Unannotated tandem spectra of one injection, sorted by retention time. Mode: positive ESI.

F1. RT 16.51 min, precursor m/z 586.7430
Product m/z = 474.1842, 475.1613, 530.2556, 531.2440
height = 73, 29, 100, 21

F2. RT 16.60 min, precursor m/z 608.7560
Product m/z = 226.9901, 268.9282, 281.2712, 327.0842, 354.8444, 427.9906, 436.9618, 478.0842, 496.1153, 505.1653, 505.3997, 506.0525, 532.5533, 537.0216, 537.3016, 551.2721, 551.8958, 552.2129, 555.1143, 589.4951, 606.3383, 606.5037
height = 17, 12, 9, 12, 100, 16, 38, 8, 10, 10, 32, 10, 15, 8, 26, 27, 8, 23, 14, 7, 12, 7

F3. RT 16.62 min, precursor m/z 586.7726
Product m/z = 371.1001, 474.1978, 475.2184, 530.2535, 531.2471
height = 2, 81, 26, 100, 22

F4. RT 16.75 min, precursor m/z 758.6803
Product m/z = 266.8748, 268.7979, 270.7864, 282.8099, 285.8681, 298.8714, 299.8415, 300.0750, 303.1427, 303.8197, 305.2293, 324.0801, 324.2897, 354.8093, 414.7812, 415.7850, 428.4241, 428.8642, 429.8620, 502.4772, 502.8612, 503.8145
height = 27, 19, 7, 15, 9, 38, 11, 10, 9, 11, 9, 17, 9, 33, 45, 10, 10, 97, 26, 12, 100, 15

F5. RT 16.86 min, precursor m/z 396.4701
Product m/z = 130.1238, 131.1088, 172.1584, 185.9866, 195.0311, 200.1041, 284.1550, 340.2116, 341.2340, 342.2272, 376.1855, 376.9318, 377.1103, 378.0012
height = 67, 3, 3, 2, 3, 2, 9, 100, 22, 2, 2, 13, 5, 3

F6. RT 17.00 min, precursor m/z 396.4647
Product m/z = 130.0320, 131.0216, 195.0342, 195.9188, 196.9912, 212.0748, 221.0215, 239.7721, 284.1375, 301.9903, 318.9903, 340.2115, 341.1337, 341.2857, 354.3693, 373.1157, 373.3071, 376.8145, 377.1192, 377.9313, 378.8428, 379.0190
height = 63, 9, 36, 12, 9, 19, 7, 8, 26, 7, 7, 100, 19, 8, 9, 15, 13, 26, 29, 16, 15, 26

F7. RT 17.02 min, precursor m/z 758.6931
Product m/z = 266.8096, 268.8102, 282.8327, 283.8806, 284.9142, 298.8703, 299.8040, 303.0066, 324.0048, 324.3178, 324.8651, 354.8663, 414.8709, 415.8148, 428.8801, 429.8879, 444.1159, 501.3233, 502.1695, 502.8729, 503.9494, 507.0540
height = 38, 22, 19, 14, 16, 51, 24, 12, 32, 19, 13, 22, 29, 36, 100, 24, 12, 12, 11, 93, 14, 15

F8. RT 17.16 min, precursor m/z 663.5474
Product m/z = 381.2175, 495.1638, 496.1347, 523.3931, 551.2058, 551.6992, 552.2102, 607.2955, 608.2616, 653.7050
height = 2, 39, 20, 3, 100, 2, 36, 89, 26, 4

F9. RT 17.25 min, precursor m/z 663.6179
Product m/z = 379.0587, 495.1483, 496.1723, 523.3939, 551.2382, 552.2028, 604.1158, 607.3007, 608.2650, 614.9641, 617.4442, 638.9937, 645.6299, 661.3704
height = 3, 31, 14, 5, 100, 29, 2, 88, 26, 2, 5, 4, 2, 2

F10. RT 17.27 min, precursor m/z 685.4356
Product m/z = 268.8692, 324.7903, 342.8425, 354.3666, 354.8679, 356.8745, 358.7342, 359.7991, 360.7935, 361.9925, 426.0825, 428.3224, 428.8757, 429.8506, 430.9043, 537.5254, 610.3997, 621.4803, 648.6774, 659.9280, 666.6563, 667.5814
height = 4, 3, 3, 3, 20, 3, 3, 3, 3, 3, 3, 4, 100, 27, 14, 3, 3, 3, 3, 3, 14, 8

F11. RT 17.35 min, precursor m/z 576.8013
Product m/z = 255.0218, 265.1605, 319.1913, 354.7399, 361.1779, 390.0847, 410.0549, 483.1784, 484.9910, 494.9909, 516.2406, 529.2406, 533.4281, 544.8032, 548.9138, 551.6470, 553.8801, 556.3663, 557.3973, 558.1817, 559.2582, 566.8342
height = 29, 53, 100, 35, 31, 51, 27, 30, 30, 60, 27, 35, 47, 41, 34, 25, 45, 45, 33, 28, 92, 25

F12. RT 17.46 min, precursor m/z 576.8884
Product m/z = 185.0844, 220.9283, 237.0282, 238.9824, 263.1230, 265.2128, 266.1827, 278.0531, 301.1782, 313.0765, 319.2032, 320.0087, 477.1785, 479.0775, 495.0241, 500.2115, 529.4545, 534.4279, 542.9351, 547.3970, 559.2374, 575.2644
height = 28, 16, 19, 26, 49, 24, 27, 18, 26, 100, 50, 33, 27, 16, 23, 19, 17, 20, 27, 17, 50, 58

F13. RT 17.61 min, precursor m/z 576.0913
Product m/z = 160.9282, 203.2093, 235.0218, 239.0851, 263.0466, 274.9279, 313.1502, 318.9279, 337.0084, 453.1784, 471.1252, 495.3969, 501.5225, 502.4592, 503.5845, 513.1532, 519.2336, 520.3350, 528.6156, 555.4188, 557.1786, 567.3035
height = 41, 71, 51, 52, 45, 42, 82, 44, 39, 46, 36, 47, 51, 46, 41, 52, 73, 50, 65, 63, 39, 100

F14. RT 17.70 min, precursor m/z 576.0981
Product m/z = 163.1156, 235.0844, 263.2305, 265.0529, 275.0501, 301.2407, 313.1019, 314.1587, 317.0845, 319.1547, 321.0843, 468.1157, 475.2090, 496.7720, 551.6466, 554.3029, 554.8346, 555.2438, 557.2743, 557.8032, 558.1564, 559.3032
height = 80, 90, 74, 63, 55, 100, 76, 78, 51, 43, 70, 90, 62, 75, 40, 68, 68, 54, 61, 72, 69, 65

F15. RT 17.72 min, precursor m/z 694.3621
Product m/z = 309.8970, 333.9786, 336.0200, 403.4774, 404.9080, 408.0032, 410.0014, 411.1219, 427.9724, 430.0609, 455.7110, 498.1801, 551.5139, 552.2094, 572.3312, 573.3624, 592.0533, 597.4704, 612.2410, 674.0704, 676.0911, 692.3371
height = 20, 18, 67, 15, 11, 24, 100, 14, 13, 36, 11, 12, 10, 13, 22, 11, 10, 18, 11, 18, 17, 15

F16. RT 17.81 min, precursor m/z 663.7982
Product m/z = 386.7698, 482.1185, 495.1506, 496.1465, 551.2168, 552.1896, 552.8165, 581.1995, 606.8804, 607.3085, 608.2990, 645.2703, 647.3450, 648.4095
height = 3, 3, 21, 17, 78, 26, 2, 5, 4, 100, 31, 2, 9, 4

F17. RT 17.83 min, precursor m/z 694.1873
Product m/z = 214.9595, 333.9238, 336.0363, 383.8376, 401.9301, 409.9683, 411.0690, 428.1320, 430.0200, 432.1160, 551.3052, 551.4866, 571.3832, 572.3080, 573.3646, 599.8198, 604.3859, 612.4512, 648.3544, 666.1505, 674.5298, 692.3363
height = 8, 12, 11, 10, 14, 61, 20, 9, 20, 9, 12, 11, 29, 100, 33, 9, 8, 13, 16, 11, 8, 13

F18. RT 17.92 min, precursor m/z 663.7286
Product m/z = 335.1469, 395.8969, 482.0217, 493.9912, 495.1235, 496.1147, 496.2438, 496.5734, 500.6852, 532.6470, 551.1779, 551.7515, 552.1952, 574.1598, 582.1216, 607.3136, 608.3163, 615.9857, 616.9910, 644.1784, 653.4593, 658.6594
height = 3, 2, 2, 3, 44, 15, 4, 3, 2, 2, 86, 5, 33, 2, 3, 100, 37, 3, 4, 2, 2, 2

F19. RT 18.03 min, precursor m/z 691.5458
Product m/z = 318.6690, 382.8706, 494.4912, 524.6157, 527.3068, 551.2725, 551.4982, 563.3033, 571.2956, 572.2944, 572.9292, 573.2524, 597.9437, 599.0216, 612.3774, 617.1345, 617.8347, 626.7740, 644.9593, 646.4933, 666.6160, 676.0527
height = 5, 7, 5, 7, 7, 7, 6, 6, 100, 67, 5, 11, 6, 7, 8, 5, 4, 12, 9, 6, 5, 5

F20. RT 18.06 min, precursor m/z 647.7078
Product m/z = 246.8657, 333.9164, 356.8654, 480.0226, 483.9910, 527.2421, 528.3834, 557.6158, 567.0555, 567.3289, 570.7672, 575.5068, 581.6527, 589.6624, 592.3040, 600.0844, 600.4927, 601.6525, 608.6163, 617.3990, 624.6157, 627.0531
height = 18, 20, 11, 12, 12, 100, 40, 15, 27, 32, 20, 18, 14, 11, 11, 10, 14, 13, 10, 23, 29, 11

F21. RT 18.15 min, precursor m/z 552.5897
Product m/z = 256.7092, 310.0846, 313.0954, 397.8966, 470.0739, 481.3653, 484.4920, 491.0787, 491.6790, 492.3399, 495.4781, 495.8983, 497.6644, 497.9640, 499.6078, 522.3961, 523.1118, 524.0890, 525.6155, 529.9003, 530.4216, 534.3662
height = 38, 53, 69, 45, 33, 37, 48, 38, 84, 46, 35, 53, 35, 41, 33, 100, 45, 50, 56, 56, 41, 48

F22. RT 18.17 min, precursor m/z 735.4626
Product m/z = 551.8946, 565.2407, 571.5217, 615.3913, 616.3682, 634.0220, 635.4174, 636.6785, 644.7085, 658.0488, 664.1475, 670.8342, 683.5533, 687.7350, 688.3082, 688.7814, 705.3719, 708.2173, 713.0226, 715.1781, 715.5495, 718.7066
height = 15, 18, 14, 100, 58, 16, 17, 41, 21, 18, 30, 14, 14, 17, 41, 15, 15, 19, 15, 23, 16, 37

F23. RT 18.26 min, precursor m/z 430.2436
Product m/z = 191.8030, 225.9278, 235.1788, 239.8782, 251.9240, 253.9454, 307.9867, 309.9837, 310.9532, 338.1096, 343.8660, 383.9548, 384.1182, 399.3678, 402.2325, 402.4244, 402.7402, 403.2770, 403.9375, 409.2735, 424.2855, 424.6523
height = 6, 20, 10, 13, 13, 11, 12, 100, 21, 18, 11, 27, 8, 14, 9, 16, 14, 31, 18, 6, 9, 7

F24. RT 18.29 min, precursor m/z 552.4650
Product m/z = 298.8344, 361.7004, 452.9904, 462.7405, 470.2027, 475.1161, 487.9387, 489.5874, 490.5550, 491.2918, 491.5768, 492.8516, 493.8653, 494.9486, 496.9610, 500.9233, 504.8342, 514.9280, 523.4296, 532.7788, 538.6160, 548.2113
height = 17, 100, 40, 21, 20, 26, 28, 21, 17, 18, 33, 18, 58, 19, 18, 31, 19, 32, 20, 32, 33, 20

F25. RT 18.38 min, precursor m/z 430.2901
Product m/z = 211.8345, 239.8941, 278.2093, 291.9626, 309.9972, 310.9515, 337.8126, 339.9831, 366.0009, 381.9903, 383.9895, 384.8983, 401.9395, 402.4930, 402.7960, 404.3453, 404.6686, 405.9300, 406.4402, 411.3773, 424.9286, 425.2746
height = 9, 9, 9, 17, 100, 26, 10, 11, 12, 10, 15, 13, 25, 30, 27, 8, 16, 8, 11, 15, 8, 12

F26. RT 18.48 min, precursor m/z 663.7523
Product m/z = 391.7739, 495.0659, 495.2901, 495.9931, 496.2757, 502.7717, 519.5232, 551.1907, 552.1996, 607.3468, 608.3258, 613.9599, 623.2756, 632.0590, 645.3089, 647.3504, 648.3837, 649.2418
height = 3, 17, 7, 9, 2, 2, 3, 78, 23, 100, 26, 3, 3, 2, 3, 4, 3, 2

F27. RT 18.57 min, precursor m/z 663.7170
Product m/z = 287.9594, 334.0154, 493.2896, 495.1628, 496.0598, 551.2314, 551.9009, 552.2292, 552.6831, 553.2422, 570.8578, 600.0652, 607.2759, 607.8381, 608.3404, 609.7411, 630.6208, 632.9908, 642.6469, 647.3633, 648.4231, 653.5219
height = 3, 6, 5, 28, 13, 100, 10, 31, 5, 2, 4, 2, 75, 4, 25, 3, 3, 5, 4, 9, 7, 4

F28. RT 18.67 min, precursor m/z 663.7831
Product m/z = 313.0521, 383.9992, 419.8031, 495.0644, 496.1681, 523.0048, 551.1862, 551.5607, 552.2532, 552.9286, 571.7731, 589.8038, 607.2966, 608.2379, 608.4509, 608.6124, 608.8729, 617.9634, 630.9914, 647.3552, 647.5301, 648.3428
height = 4, 4, 4, 49, 22, 4, 100, 4, 47, 6, 3, 5, 100, 25, 5, 4, 4, 3, 4, 16, 6, 3

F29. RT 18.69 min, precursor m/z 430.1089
Product m/z = 189.8531, 239.9708, 240.9651, 308.1249, 309.7219, 310.0174, 310.9887, 337.9426, 365.9545, 383.4420, 383.9980, 385.0457, 402.1935, 402.7684, 403.7014, 404.0559, 405.1254, 405.8249, 408.4600, 420.7450, 424.0820, 425.0268
height = 8, 16, 6, 10, 11, 100, 30, 17, 17, 8, 26, 11, 7, 30, 11, 29, 21, 8, 6, 15, 7, 12

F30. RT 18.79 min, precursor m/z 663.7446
Product m/z = 423.9905, 492.8549, 495.1443, 496.1486, 551.2135, 552.2559, 569.8390, 574.2096, 589.4912, 598.4949, 607.3589, 607.8590, 608.3378, 617.1027, 617.7426, 622.8041, 623.0593, 630.9446, 631.2759, 640.5216, 647.2169, 648.3301
height = 3, 3, 25, 8, 62, 25, 3, 4, 3, 4, 100, 4, 34, 9, 3, 4, 4, 3, 3, 4, 6, 6

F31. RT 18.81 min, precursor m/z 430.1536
Product m/z = 191.7762, 225.9593, 261.8978, 309.9913, 311.0723, 351.1784, 365.8649, 376.9921, 382.0220, 384.0683, 385.0080, 396.7406, 401.9363, 402.1849, 403.2028, 404.0229, 404.7329, 405.9291, 408.9642, 420.4932, 420.8175, 427.0842
height = 29, 9, 15, 100, 44, 8, 10, 13, 11, 12, 16, 9, 23, 26, 23, 29, 34, 34, 11, 11, 9, 18

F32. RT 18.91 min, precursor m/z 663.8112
Product m/z = 393.8653, 495.1087, 496.1476, 497.0874, 498.0227, 499.8968, 522.7403, 551.2009, 551.7541, 552.2324, 571.5898, 597.8474, 598.6163, 605.3662, 605.5912, 606.9474, 607.3055, 607.7303, 608.3218, 612.0236, 622.7730, 647.1160
height = 4, 22, 20, 4, 3, 4, 3, 73, 3, 35, 4, 4, 4, 3, 3, 4, 100, 3, 17, 3, 3, 4

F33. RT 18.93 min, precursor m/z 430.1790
Product m/z = 164.9905, 225.8880, 292.0529, 310.0338, 311.0292, 313.0972, 330.0544, 356.1780, 365.8863, 381.9346, 383.9600, 384.9856, 401.9280, 403.3320, 403.7262, 404.2896, 405.3288, 405.9091, 406.2172, 407.2419, 407.7362, 408.2424
height = 16, 18, 9, 100, 29, 20, 16, 11, 26, 25, 42, 10, 11, 14, 31, 21, 12, 25, 22, 14, 15, 15

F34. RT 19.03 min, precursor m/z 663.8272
Product m/z = 326.2416, 423.8970, 454.9593, 495.1568, 496.1907, 521.6938, 523.9307, 544.2094, 551.1921, 552.1668, 552.4254, 573.0532, 583.4913, 602.4965, 602.9045, 607.3214, 608.2800, 617.5562, 628.3367, 630.2311, 647.4089, 648.2741
height = 3, 2, 3, 20, 11, 4, 3, 3, 71, 18, 3, 3, 3, 3, 3, 100, 28, 3, 4, 2, 6, 3

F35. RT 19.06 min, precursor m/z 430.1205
Product m/z = 120.1450, 212.8335, 223.9280, 309.9613, 312.8345, 313.3030, 335.9850, 339.8657, 365.8027, 383.8967, 384.9902, 403.0346, 403.6789, 404.0617, 407.8923, 411.8442, 413.0205
height = 6, 6, 18, 100, 5, 22, 5, 26, 14, 40, 23, 17, 30, 23, 5, 34, 10

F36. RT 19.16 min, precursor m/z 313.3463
Product m/z = 100.0840, 103.0843, 107.1467, 109.0146, 110.0201, 112.9807, 116.9241, 123.0790, 125.0754, 126.9014, 131.0513, 135.0527, 178.9889, 187.1420, 201.1468, 221.1462, 238.9786, 256.8964, 257.1509, 258.1314, 275.1476
height = 7, 9, 13, 100, 4, 6, 2, 11, 24, 24, 8, 6, 3, 2, 17, 2, 44, 6, 22, 16, 12

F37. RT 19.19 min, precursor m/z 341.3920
Product m/z = 103.0843, 109.0754, 110.9942, 117.0204, 122.9858, 127.0515, 135.0160, 136.1758, 151.1266, 163.0528, 175.2091, 207.9908, 209.1155, 229.0844, 249.1467, 257.1139, 285.0863, 286.1450, 306.9907, 324.1451, 328.3681, 328.6818
height = 20, 36, 14, 6, 3, 6, 3, 6, 20, 30, 11, 18, 14, 40, 27, 6, 100, 7, 24, 6, 15, 25

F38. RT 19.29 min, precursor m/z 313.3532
Product m/z = 103.0304, 105.0843, 109.1119, 110.1203, 121.0838, 122.9744, 123.1185, 135.0525, 136.9277, 137.1199, 138.0200, 138.9555, 159.0841, 161.0217, 165.0124, 222.0636, 239.0235, 240.1741, 257.0883, 257.2430, 258.0390, 276.3069
height = 45, 33, 100, 35, 14, 41, 26, 20, 13, 17, 7, 4, 26, 55, 28, 29, 61, 4, 38, 17, 13, 20

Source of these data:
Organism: Fungi
Acquired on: amaZon X
Preparation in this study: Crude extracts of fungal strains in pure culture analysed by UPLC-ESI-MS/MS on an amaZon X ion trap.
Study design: Crude extracts of many fungal strains isolated from plant root endosphere were profiled by UPLC-ESI-MS/MS for chemotaxonomy. Each run is a different strain in pure culture.
Setting: root endosphere isolate
Method: UPLC-ESI-MS/MS, amaZon X
Material: crude extract of pure fungal culture
Study: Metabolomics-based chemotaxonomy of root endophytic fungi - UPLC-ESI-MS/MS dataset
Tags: Endophytes, Fungi
